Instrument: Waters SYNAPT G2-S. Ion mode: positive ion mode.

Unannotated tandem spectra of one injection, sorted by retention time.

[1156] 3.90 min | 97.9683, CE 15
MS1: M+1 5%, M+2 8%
91.250|100 / 65.723|39

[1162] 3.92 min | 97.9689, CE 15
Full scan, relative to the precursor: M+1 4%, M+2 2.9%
64.368|100 / 74.123|58

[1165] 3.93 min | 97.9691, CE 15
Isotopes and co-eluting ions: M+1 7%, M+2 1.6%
80.738|100 / 63.955|87 / 63.412|47

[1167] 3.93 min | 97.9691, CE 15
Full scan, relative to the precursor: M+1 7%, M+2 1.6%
60.710|100

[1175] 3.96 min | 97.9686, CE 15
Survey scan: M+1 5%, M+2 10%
54.778|100 / 61.381|55 / 64.040|52

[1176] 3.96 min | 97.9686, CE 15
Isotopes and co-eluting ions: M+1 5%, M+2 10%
50.114|100

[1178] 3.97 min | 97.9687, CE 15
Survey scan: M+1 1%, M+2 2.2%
56.959|100 / 52.378|91 / 75.426|86 / 77.450|64

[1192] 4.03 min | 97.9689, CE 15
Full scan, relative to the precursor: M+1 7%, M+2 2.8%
50.922|100 / 74.303|92 / 51.338|50 / 50.260|44 / 78.523|31

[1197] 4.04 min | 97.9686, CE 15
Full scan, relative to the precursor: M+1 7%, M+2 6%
52.211|100 / 78.986|25 / 86.345|18

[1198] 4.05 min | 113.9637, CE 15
113.964|100

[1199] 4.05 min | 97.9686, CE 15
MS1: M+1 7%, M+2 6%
70.107|100

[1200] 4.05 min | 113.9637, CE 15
72.936|100

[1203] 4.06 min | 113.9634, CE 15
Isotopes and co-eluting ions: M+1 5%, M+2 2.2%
87.588|100 / 68.560|58 / 87.440|58

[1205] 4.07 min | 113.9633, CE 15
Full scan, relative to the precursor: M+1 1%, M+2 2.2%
104.696|100 / 86.443|86 / 58.937|54

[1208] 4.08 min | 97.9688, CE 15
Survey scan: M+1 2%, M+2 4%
52.152|100

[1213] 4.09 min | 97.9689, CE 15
75.571|100 / 62.025|79 / 85.025|75 / 66.524|53 / 53.247|37 / 50.488|37
52.162|32 / 56.349|31

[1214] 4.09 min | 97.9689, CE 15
80.498|100

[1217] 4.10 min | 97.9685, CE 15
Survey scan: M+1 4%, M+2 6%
71.680|100 / 73.271|100 / 58.680|54 / 60.049|32

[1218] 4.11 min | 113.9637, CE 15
62.292|100

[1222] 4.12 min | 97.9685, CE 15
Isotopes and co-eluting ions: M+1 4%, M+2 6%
59.658|100 / 87.823|67 / 56.949|61 / 88.315|54 / 55.182|52

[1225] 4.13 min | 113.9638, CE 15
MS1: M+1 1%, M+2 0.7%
56.070|100 / 89.949|100

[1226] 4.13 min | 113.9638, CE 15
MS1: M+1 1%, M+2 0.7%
65.770|100 / 97.921|60

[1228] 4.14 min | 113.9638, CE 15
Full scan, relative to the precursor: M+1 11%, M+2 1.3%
104.442|100 / 86.174|69 / 78.943|62 / 98.439|54 / 58.448|33 / 79.966|33

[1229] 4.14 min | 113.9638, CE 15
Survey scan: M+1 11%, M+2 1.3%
58.348|100

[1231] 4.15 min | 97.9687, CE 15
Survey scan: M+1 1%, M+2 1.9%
74.508|100 / 53.927|80 / 86.160|55 / 80.429|49 / 77.153|41

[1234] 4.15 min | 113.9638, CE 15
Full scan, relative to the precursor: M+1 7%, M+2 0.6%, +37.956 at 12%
73.322|100 / 66.142|50

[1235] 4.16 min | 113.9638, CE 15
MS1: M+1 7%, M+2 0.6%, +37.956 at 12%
92.508|100 / 65.762|94

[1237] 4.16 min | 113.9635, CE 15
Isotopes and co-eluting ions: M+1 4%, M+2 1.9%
59.109|100 / 98.066|80 / 81.332|67 / 71.640|58 / 83.211|58 / 56.400|38

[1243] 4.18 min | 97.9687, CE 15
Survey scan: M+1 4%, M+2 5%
56.683|100 / 62.463|73 / 62.595|65 / 62.239|58

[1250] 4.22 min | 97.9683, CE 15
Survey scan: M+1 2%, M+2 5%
80.484|100 / 83.703|60 / 51.779|45

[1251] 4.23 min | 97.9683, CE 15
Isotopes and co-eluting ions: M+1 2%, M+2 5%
62.971|100

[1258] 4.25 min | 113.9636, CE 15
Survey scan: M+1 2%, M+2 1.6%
78.877|100 / 102.901|91 / 51.476|61 / 83.797|55

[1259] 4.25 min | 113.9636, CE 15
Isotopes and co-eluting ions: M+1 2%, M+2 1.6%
57.985|100 / 67.287|63 / 67.550|60

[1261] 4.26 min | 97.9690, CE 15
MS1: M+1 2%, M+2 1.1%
62.690|100 / 85.845|56 / 73.566|43 / 81.689|39 / 84.748|37

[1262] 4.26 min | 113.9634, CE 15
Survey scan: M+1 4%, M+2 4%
79.369|100 / 111.275|52

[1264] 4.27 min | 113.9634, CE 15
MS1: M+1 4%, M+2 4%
96.960|100

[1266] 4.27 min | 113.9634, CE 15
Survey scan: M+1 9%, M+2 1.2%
57.873|100 / 67.655|63 / 72.939|43

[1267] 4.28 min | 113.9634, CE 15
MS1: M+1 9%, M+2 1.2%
114.092|100

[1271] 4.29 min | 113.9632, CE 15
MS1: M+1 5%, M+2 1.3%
83.489|100 / 110.798|68 / 67.947|57 / 95.339|45 / 66.218|34

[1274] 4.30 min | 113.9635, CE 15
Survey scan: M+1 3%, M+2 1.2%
104.774|100 / 107.294|79 / 69.499|73 / 77.829|58

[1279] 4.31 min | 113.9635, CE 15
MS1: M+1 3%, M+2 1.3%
65.335|100 / 98.109|88 / 95.991|44 / 110.381|43 / 89.934|40 / 109.623|27

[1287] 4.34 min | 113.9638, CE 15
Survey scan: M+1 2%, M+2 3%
110.260|100 / 98.270|62 / 79.791|50 / 85.438|35

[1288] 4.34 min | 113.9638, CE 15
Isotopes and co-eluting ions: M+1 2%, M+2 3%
75.457|100

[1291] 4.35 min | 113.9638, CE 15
58.212|100 / 89.073|90 / 72.937|57 / 95.772|54 / 110.499|41 / 66.046|35
79.342|31 / 65.653|29 / 76.844|29

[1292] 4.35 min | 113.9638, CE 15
69.000|100 / 89.780|25

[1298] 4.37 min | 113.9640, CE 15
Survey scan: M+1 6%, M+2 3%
72.202|100 / 51.195|56 / 50.138|51 / 52.612|44 / 58.717|39

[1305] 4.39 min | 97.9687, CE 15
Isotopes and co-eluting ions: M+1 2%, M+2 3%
88.178|100 / 62.925|87 / 59.397|24 / 87.903|20 / 61.201|19

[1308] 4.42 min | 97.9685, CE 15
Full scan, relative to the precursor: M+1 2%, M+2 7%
53.943|100 / 61.068|56 / 77.841|56

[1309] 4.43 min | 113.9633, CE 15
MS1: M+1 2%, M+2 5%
64.325|100 / 77.859|37

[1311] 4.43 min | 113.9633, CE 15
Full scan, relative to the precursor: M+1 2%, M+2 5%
72.935|100

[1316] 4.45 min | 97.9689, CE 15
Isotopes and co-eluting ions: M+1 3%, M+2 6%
76.348|100 / 81.773|100 / 57.967|82 / 84.218|77 / 59.430|73

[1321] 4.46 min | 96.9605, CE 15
86.091|100 / 72.046|71 / 62.139|54 / 65.154|54 / 90.603|54

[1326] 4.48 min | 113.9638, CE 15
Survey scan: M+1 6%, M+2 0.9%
110.591|100 / 113.963|44 / 100.617|42 / 51.768|40 / 105.938|38

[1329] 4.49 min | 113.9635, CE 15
59.835|100 / 76.221|83 / 109.351|47 / 95.760|32 / 107.534|26

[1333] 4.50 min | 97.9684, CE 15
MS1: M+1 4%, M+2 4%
82.734|100 / 57.584|83 / 75.800|83 / 82.380|83 / 94.643|83 / 75.369|63
72.083|62

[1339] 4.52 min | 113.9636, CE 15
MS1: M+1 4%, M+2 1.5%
73.927|100 / 68.441|96 / 106.036|86 / 99.487|68 / 80.550|64 / 90.514|61
52.482|57 / 99.366|54 / 107.446|54 / 108.009|54 / 51.728|52

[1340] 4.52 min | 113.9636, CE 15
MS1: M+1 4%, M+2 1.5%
74.598|100

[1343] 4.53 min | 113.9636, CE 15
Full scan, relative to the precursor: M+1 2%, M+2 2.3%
71.198|100 / 64.764|70

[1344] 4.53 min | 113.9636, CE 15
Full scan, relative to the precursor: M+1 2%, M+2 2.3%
84.123|100

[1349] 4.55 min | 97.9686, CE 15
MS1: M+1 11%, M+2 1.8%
65.036|100 / 86.286|93 / 77.144|70 / 83.493|50 / 57.485|41 / 59.279|38

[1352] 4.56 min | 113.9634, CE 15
111.808|100 / 63.024|68 / 107.297|65 / 72.428|51 / 95.522|46

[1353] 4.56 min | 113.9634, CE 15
59.865|100

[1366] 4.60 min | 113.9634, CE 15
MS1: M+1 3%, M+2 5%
77.375|100 / 77.184|78 / 76.864|69 / 74.889|69 / 66.918|47 / 77.012|47

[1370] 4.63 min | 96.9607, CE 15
75.920|100

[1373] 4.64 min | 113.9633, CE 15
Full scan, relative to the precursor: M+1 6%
72.935|100

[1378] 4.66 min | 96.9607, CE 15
75.380|100 / 83.723|81 / 79.986|70 / 54.530|54

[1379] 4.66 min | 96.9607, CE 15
85.303|100

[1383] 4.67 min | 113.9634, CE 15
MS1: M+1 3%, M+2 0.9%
67.448|100 / 100.766|94 / 50.603|59 / 98.186|59 / 57.412|47 / 64.329|47

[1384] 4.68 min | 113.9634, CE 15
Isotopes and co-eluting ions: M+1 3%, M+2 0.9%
83.208|100 / 83.067|29 / 72.938|27 / 89.651|23

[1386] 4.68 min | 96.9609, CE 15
67.294|100 / 77.019|84 / 92.221|81 / 92.540|49

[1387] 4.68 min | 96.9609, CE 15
91.640|100

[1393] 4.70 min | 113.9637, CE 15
68.136|100 / 60.334|95 / 95.325|51 / 74.503|46 / 103.524|43 / 87.796|41
73.014|40

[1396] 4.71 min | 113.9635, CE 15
50.892|100 / 91.570|62

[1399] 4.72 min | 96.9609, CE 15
57.816|100 / 69.226|61
